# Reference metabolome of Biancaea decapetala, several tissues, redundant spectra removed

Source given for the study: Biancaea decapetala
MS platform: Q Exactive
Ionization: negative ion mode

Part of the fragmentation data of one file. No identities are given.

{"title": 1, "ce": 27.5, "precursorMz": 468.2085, "mz": [57.034,59.014,61.988,71.014,85.030,93.035,108.021,138.020,163.040,173.045,191.020,191.056,209.030,432.113], "intensity": [10,26,999,13,44,14,15,241,13,31,14,26,15,59]}

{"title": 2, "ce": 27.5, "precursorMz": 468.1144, "mz": [59.014,61.988,71.014,85.029,93.035,96.960,134.038,137.025,151.004,173.045,174.049,178.027,271.062,433.118], "intensity": [21,999,13,49,23,32,14,12,11,82,32,13,18,11]}

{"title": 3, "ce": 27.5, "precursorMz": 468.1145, "mz": [61.988,69.575], "intensity": [999,13]}

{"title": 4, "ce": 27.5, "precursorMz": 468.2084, "mz": [59.014,61.988], "intensity": [21,999]}

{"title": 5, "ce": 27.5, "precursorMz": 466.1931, "mz": [59.014,61.988,269.083,304.129], "intensity": [18,999,11,13]}

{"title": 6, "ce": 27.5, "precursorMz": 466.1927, "mz": [59.014,61.988], "intensity": [24,999]}

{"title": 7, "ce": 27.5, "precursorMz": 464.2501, "mz": [59.014,61.988], "intensity": [33,999]}

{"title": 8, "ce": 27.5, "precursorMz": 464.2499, "mz": [59.014,61.988], "intensity": [35,999]}

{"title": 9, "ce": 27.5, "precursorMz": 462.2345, "mz": [59.014,61.988,285.040,286.044], "intensity": [10,999,42,89]}

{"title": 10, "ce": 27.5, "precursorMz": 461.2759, "mz": [59.014,61.988,71.014,85.029,93.035,113.024,155.035,173.045,269.212,285.040,286.044,287.223,288.226,461.276], "intensity": [67,55,32,22,27,21,29,62,21,312,23,999,61,187]}

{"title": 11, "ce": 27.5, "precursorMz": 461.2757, "mz": [59.014,61.988,71.014,85.030,89.025,99.009,101.024,113.025,133.029,161.046,285.040,286.044,401.255,461.280], "intensity": [999,53,40,27,16,13,28,18,23,42,312,22,72,24]}

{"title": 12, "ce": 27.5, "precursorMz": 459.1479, "mz": [61.988,99.926,100.934,115.921,116.921,116.929,132.924,459.148], "intensity": [11,22,33,999,37,20,14,35]}

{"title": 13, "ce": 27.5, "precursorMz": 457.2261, "mz": [99.926,100.934,115.921,116.921,116.929,132.924,172.955,409.205,457.226], "intensity": [55,54,999,36,63,13,62,12,65]}

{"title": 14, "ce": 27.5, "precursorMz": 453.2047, "mz": [59.014,61.988,64.921,72.049], "intensity": [999,827,344,356]}

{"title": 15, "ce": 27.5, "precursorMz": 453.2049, "mz": [59.014,61.988,116.872,193.788], "intensity": [999,704,333,293]}

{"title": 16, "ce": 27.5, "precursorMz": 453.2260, "mz": [59.014,61.988,453.226], "intensity": [722,870,999]}

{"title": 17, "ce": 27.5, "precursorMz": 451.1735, "mz": [59.014,61.988,79.957,96.960,109.030,125.025,135.045,137.025,173.045,179.035,191.056,289.071,353.087,451.175], "intensity": [27,24,27,999,21,23,28,27,34,34,32,80,36,169]}

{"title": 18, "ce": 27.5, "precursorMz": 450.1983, "mz": [59.014,61.988,163.040], "intensity": [26,999,15]}

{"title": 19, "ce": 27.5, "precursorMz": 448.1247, "mz": [59.014,61.988,71.014,133.029,137.025,151.004,173.046,191.056,231.102,275.093,285.040,286.044,359.207,367.117], "intensity": [120,999,17,18,16,20,36,21,15,18,82,188,34,17]}

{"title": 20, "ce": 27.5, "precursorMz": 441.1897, "mz": [57.994,64.997,141.967,189.207,441.191], "intensity": [88,106,111,111,999]}

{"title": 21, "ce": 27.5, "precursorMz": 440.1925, "mz": [61.988], "intensity": [999]}

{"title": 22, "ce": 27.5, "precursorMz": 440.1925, "mz": [61.988], "intensity": [999]}

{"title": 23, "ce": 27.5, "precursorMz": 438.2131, "mz": [59.014,61.988], "intensity": [32,999]}

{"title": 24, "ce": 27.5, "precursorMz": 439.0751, "mz": [78.959,79.957,96.960,96.969], "intensity": [91,23,999,201]}

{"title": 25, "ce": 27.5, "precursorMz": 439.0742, "mz": [78.959,79.957,96.960,96.970], "intensity": [169,15,999,340]}

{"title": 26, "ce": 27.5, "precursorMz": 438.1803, "mz": [56.906,61.988,107.930,184.231], "intensity": [33,999,38,36]}

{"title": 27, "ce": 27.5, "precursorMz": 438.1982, "mz": [59.014,61.988,276.096], "intensity": [34,999,11]}

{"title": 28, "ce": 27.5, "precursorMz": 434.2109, "mz": [59.014,60.017,61.988,71.014,101.024,119.050,151.004,152.007,271.061,272.065], "intensity": [999,110,395,13,10,22,30,18,31,69]}

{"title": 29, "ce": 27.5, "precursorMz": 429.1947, "mz": [99.926,100.934,115.921,116.921,116.929,132.923,172.955,381.173,429.195], "intensity": [51,51,999,45,63,10,57,10,54]}

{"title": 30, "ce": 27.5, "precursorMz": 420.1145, "mz": [59.014,61.988,195.066,227.130,228.133,287.150,288.153,357.120], "intensity": [59,999,51,12,15,17,40,10]}

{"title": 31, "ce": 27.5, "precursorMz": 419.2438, "mz": [59.014], "intensity": [999]}

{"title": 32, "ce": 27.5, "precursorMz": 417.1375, "mz": [61.988,99.926,100.934,115.921,116.921,116.929,121.030,132.924,399.127,417.137], "intensity": [14,39,36,999,60,24,12,13,18,74]}

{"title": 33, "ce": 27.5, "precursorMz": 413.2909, "mz": [59.014,70.628], "intensity": [999,11]}

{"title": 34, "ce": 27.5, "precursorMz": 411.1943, "mz": [56.892,57.034,67.932,74.048,87.009,393.227], "intensity": [296,313,268,378,448,999]}

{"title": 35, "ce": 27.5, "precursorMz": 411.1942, "mz": [59.014,61.988,113.025,197.977], "intensity": [999,520,234,290]}

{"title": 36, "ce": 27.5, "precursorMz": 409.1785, "mz": [59.014,61.988,71.065,71.069,99.926,99.971,109.923,115.921,116.929,322.052,388.398], "intensity": [796,306,155,247,810,112,142,479,999,345,144]}

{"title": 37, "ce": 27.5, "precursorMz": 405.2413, "mz": [59.014,61.988,208.045,303.049], "intensity": [507,999,244,268]}

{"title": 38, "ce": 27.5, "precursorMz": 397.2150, "mz": [61.988,71.002,76.081,77.931,145.964,281.286,289.254,335.259,379.247,382.328], "intensity": [326,770,301,270,281,311,583,906,999,321]}

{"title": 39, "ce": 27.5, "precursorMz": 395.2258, "mz": [61.988,99.926,100.934,115.921,116.921,116.929], "intensity": [14,27,42,999,57,30]}

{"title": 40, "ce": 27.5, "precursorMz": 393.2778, "mz": [61.988,70.010,70.014,141.116,363.222], "intensity": [278,507,999,276,321]}

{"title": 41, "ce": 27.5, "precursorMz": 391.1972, "mz": [57.035,59.014,60.017,61.988,71.014,78.959,85.030,88.988,171.007,229.088], "intensity": [13,999,12,68,15,23,10,13,16,10]}

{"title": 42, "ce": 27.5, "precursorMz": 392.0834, "mz": [61.988,123.045,167.035], "intensity": [999,10,49]}

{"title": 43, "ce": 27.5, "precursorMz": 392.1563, "mz": [59.014,61.988], "intensity": [42,999]}

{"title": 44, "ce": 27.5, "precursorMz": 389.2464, "mz": [59.014,61.988,88.055,229.888,243.267], "intensity": [999,862,327,320,313]}

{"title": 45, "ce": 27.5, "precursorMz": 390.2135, "mz": [59.014,61.988,167.108,168.111], "intensity": [117,999,19,27]}

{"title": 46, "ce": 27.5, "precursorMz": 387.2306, "mz": [52.929,59.014,61.988,71.996,241.894,340.717], "intensity": [518,707,999,512,530,682]}

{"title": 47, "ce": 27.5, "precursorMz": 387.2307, "mz": [59.014,61.988,92.914,107.072,134.171,172.971,349.274], "intensity": [919,999,435,450,459,524,570]}

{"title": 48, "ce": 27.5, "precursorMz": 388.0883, "mz": [59.014,61.988,85.030], "intensity": [16,999,17]}

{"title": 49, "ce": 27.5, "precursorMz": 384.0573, "mz": [59.014,61.988,173.045], "intensity": [18,999,12]}

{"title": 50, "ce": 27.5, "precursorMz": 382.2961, "mz": [59.014,60.017,61.988,322.276], "intensity": [999,13,13,13]}

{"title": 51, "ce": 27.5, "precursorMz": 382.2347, "mz": [61.988,96.960,382.235], "intensity": [999,21,25]}

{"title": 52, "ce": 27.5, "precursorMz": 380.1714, "mz": [59.014,61.988,71.412,317.176], "intensity": [117,999,15,30]}

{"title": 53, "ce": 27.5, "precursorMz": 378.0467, "mz": [59.014,61.988,148.016,175.076,243.029,254.022,255.030,256.034,271.025,272.029,300.027,301.031,315.051,316.054], "intensity": [40,999,14,36,55,16,162,25,376,38,846,78,810,82]}

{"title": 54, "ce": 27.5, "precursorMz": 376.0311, "mz": [59.014,61.988,71.014,83.014,88.988,107.014,125.024,151.004,161.025,187.004,267.029,295.024,313.035,314.039], "intensity": [84,117,25,30,34,34,40,49,42,33,24,77,999,91]}

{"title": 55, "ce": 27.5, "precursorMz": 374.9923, "mz": [59.014,61.988,90.971,132.982,156.999,174.992,201.025,217.003,218.006,314.987,374.992], "intensity": [634,19,17,24,16,235,11,999,38,11,77]}

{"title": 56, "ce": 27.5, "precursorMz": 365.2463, "mz": [59.014,61.988,65.553,112.919,169.415,192.344,198.718,243.539], "intensity": [999,720,664,580,607,653,639,710]}

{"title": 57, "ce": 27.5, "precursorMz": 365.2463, "mz": [61.988,63.096,177.177,229.778,346.159], "intensity": [999,848,842,843,673]}

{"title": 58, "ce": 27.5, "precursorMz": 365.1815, "mz": [59.014,61.988,71.014,119.050,163.040,306.136], "intensity": [999,225,14,11,10,15]}

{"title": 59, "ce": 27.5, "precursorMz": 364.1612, "mz": [61.988], "intensity": [999]}

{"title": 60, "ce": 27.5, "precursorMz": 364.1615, "mz": [59.014,61.988,183.140], "intensity": [22,999,11]}

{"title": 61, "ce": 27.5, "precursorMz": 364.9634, "mz": [59.014,61.988,70.099,135.956,180.942,206.974,219.977,220.998,222.952,223.953,364.965], "intensity": [25,999,19,13,92,51,16,20,771,10,11]}

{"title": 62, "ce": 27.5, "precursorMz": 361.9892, "mz": [59.014,61.988,69.886,204.000,217.003,218.007,219.977,220.999,361.989], "intensity": [70,999,10,44,19,25,546,21,17]}

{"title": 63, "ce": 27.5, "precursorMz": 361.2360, "mz": [59.014,61.988,116.994,279.233,280.236,361.236], "intensity": [186,13,10,999,133,250]}

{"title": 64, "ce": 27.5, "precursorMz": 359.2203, "mz": [59.014,277.217,278.220,359.220], "intensity": [193,999,113,248]}

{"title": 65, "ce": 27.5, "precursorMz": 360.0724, "mz": [59.014,61.988,211.193,228.807], "intensity": [46,999,16,18]}

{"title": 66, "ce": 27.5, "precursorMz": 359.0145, "mz": [59.014,132.982,157.035,174.992,201.025,202.027,217.003,218.006,274.887,316.898,359.014], "intensity": [767,14,27,215,254,23,999,26,12,18,59]}

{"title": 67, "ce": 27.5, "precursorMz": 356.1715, "mz": [61.988], "intensity": [999]}

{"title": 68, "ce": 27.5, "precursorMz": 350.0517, "mz": [61.988,135.045,151.004,287.056], "intensity": [999,15,12,10]}

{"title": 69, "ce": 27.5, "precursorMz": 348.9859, "mz": [61.988,162.985,206.974,207.976], "intensity": [999,18,780,58]}

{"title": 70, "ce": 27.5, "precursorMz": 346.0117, "mz": [59.014,61.988,202.027,203.023,204.000,205.001,346.012], "intensity": [31,999,13,13,459,47,13]}

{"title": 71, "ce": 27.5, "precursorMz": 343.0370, "mz": [59.014,60.017,157.036,159.015,201.025,202.027,343.037], "intensity": [850,11,72,21,999,98,26]}

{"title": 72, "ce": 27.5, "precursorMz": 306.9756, "mz": [59.014,61.988,71.014,103.040,161.990,164.964,165.965,206.974,207.976,306.975], "intensity": [10,999,12,10,14,641,36,252,20,254]}

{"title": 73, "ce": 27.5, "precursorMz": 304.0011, "mz": [59.014,61.988,161.989,162.991,204.000,304.001], "intensity": [23,999,203,12,41,145]}

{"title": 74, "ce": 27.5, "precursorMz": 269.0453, "mz": [63.024,91.019,107.014,117.035,133.030,134.033,135.009,153.019,201.056,224.048,225.056,227.035,241.051,269.045], "intensity": [14,42,13,31,525,16,99,21,16,10,26,17,11,999]}

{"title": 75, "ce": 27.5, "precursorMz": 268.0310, "mz": [59.014,61.988,69.954], "intensity": [16,999,17]}

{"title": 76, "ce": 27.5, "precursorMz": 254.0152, "mz": [59.014,61.988], "intensity": [35,999]}

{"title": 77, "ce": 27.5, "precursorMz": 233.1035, "mz": [59.014,74.991,93.001,93.035,134.994,136.973,149.010,150.009,159.085,161.064,173.046,217.072,218.074,233.103], "intensity": [102,65,20,16,57,20,624,20,19,32,19,881,47,999]}

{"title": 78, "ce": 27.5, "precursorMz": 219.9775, "mz": [59.014,61.988,160.842,178.985,219.978], "intensity": [105,999,28,12,37]}

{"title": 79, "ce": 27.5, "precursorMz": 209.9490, "mz": [61.988,209.949], "intensity": [999,392]}

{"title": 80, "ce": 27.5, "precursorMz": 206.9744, "mz": [59.014,61.988,162.985,206.974], "intensity": [17,999,11,101]}

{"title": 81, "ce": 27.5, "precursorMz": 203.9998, "mz": [59.014,60.017,61.988,204.000], "intensity": [36,15,999,11]}

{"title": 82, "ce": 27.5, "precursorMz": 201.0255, "mz": [59.014,157.036,159.014,201.025], "intensity": [999,73,15,174]}

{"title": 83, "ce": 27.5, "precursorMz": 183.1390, "mz": [70.041,183.139], "intensity": [5,999]}

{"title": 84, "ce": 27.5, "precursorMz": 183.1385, "mz": [67.019,68.996,92.998,95.014,111.009,112.985,123.009,124.017,139.004,139.040,140.011,153.007,168.007,183.139], "intensity": [6,7,5,12,13,9,8,9,8,6,5,6,18,999]}

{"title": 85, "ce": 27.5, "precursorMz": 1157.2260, "mz": [151.004,178.999,227.035,243.030,255.030,271.025,272.029,285.040,300.027,301.033,461.072,609.146,651.156,652.160], "intensity": [39,19,24,93,241,548,39,73,971,84,32,23,999,98]}

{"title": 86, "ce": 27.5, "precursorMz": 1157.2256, "mz": [151.004,178.999,227.035,243.030,255.030,271.025,272.030,285.040,300.027,301.033,461.072,609.147,651.156,652.160], "intensity": [46,23,26,103,259,578,39,80,999,81,29,23,966,89]}

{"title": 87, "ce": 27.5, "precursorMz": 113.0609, "mz": [57.034,68.996,69.035,69.999,84.022,85.029], "intensity": [20,999,28,11,10,56]}

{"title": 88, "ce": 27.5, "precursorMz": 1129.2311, "mz": [151.004,178.999,227.035,243.030,254.022,255.030,271.025,272.029,300.027,301.034,463.088,505.099,506.102,579.136], "intensity": [65,30,24,86,17,244,526,34,973,218,29,999,76,117]}

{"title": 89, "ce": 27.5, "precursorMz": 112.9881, "mz": [57.034,68.996,69.035,72.993,85.029,112.986], "intensity": [11,999,61,12,44,33]}

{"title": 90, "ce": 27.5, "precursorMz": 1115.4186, "mz": [81.035,123.082,125.025,125.061,165.092,191.071,209.082,210.085,371.135,372.138], "intensity": [29,22,40,33,204,16,999,32,326,17]}

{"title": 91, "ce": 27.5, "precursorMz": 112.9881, "mz": [57.034,68.996,69.035,72.993,85.029,112.986], "intensity": [11,999,61,12,44,33]}
